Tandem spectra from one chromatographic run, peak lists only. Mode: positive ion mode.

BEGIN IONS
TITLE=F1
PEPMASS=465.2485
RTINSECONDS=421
86.090 77
104.103 339
124.996 64
181.085 49
184.073 999
185.075 41
237.106 41
285.248 48
END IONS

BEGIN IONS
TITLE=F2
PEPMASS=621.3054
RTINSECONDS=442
69.062 215
81.065 186
91.050 274
93.065 290
97.061 209
121.098 206
129.050 193
133.096 235
135.115 222
137.089 193
155.006 255
261.049 229
265.106 202
269.228 261
309.166 212
321.137 202
335.075 327
361.280 999
477.988 215
540.005 375
558.025 271
END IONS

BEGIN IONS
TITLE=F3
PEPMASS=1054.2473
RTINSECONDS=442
184.071 77
202.083 214
212.103 260
213.101 74
241.093 54
244.108 84
259.105 138
261.119 103
312.160 62
323.133 72
341.147 214
358.174 999
359.178 174
400.180 60
471.260 87
536.359 57
542.318 74
598.277 60
END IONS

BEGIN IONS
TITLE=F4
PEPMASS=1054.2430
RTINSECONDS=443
86.090 50
101.066 43
147.072 60
184.072 68
202.083 130
203.083 54
212.099 183
213.093 45
230.114 46
241.100 50
244.093 52
259.105 149
261.119 121
341.149 125
358.173 999
359.175 178
451.271 48
471.262 75
542.335 40
564.362 45
616.294 43
762.367 67
END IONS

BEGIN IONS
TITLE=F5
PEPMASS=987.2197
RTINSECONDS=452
86.091 99
110.067 124
120.077 95
130.045 120
143.115 89
147.077 182
159.089 367
212.104 285
216.112 129
227.062 102
228.134 110
244.102 213
261.121 151
312.158 110
341.148 410
358.173 999
359.179 103
386.219 149
451.274 87
471.260 144
472.262 84
533.280 81
END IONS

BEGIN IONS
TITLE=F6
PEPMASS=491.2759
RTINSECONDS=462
86.091 122
98.979 55
104.103 283
124.996 51
184.072 999
258.106 52
313.277 56
END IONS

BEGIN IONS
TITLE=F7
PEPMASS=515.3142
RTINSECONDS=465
86.092 122
104.103 514
123.036 67
146.978 162
184.070 42
255.119 42
313.273 236
314.278 59
459.250 999
460.253 141
478.326 52
END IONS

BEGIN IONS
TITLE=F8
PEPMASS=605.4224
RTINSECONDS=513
97.060 59
137.056 55
197.076 59
209.119 58
309.168 66
325.169 66
605.425 999
END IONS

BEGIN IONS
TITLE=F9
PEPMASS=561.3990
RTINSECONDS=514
86.092 36
123.040 58
139.004 40
255.118 41
561.400 999
END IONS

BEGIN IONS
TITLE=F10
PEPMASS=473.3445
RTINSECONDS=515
111.076 54
123.078 42
195.096 51
473.345 999
END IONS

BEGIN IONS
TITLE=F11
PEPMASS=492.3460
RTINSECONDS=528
84.077 70
95.081 46
97.061 47
98.982 42
123.043 51
137.051 42
142.024 56
181.087 42
253.111 46
277.142 45
320.333 999
321.335 203
322.339 45
338.341 207
339.342 57
418.319 49
492.339 105
END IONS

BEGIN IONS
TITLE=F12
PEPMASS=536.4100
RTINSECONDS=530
86.093 108
104.104 999
105.107 42
121.062 44
124.998 186
166.060 60
184.072 624
209.075 42
251.126 54
534.395 59
536.405 301
END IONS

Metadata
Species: Homo sapiens
Acquired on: maXis
Method: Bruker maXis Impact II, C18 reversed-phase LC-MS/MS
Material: sputum
Clinical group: cystic fibrosis
Extract: ethyl acetate and methanol
Project: Longitudinal CF Sputum Samples
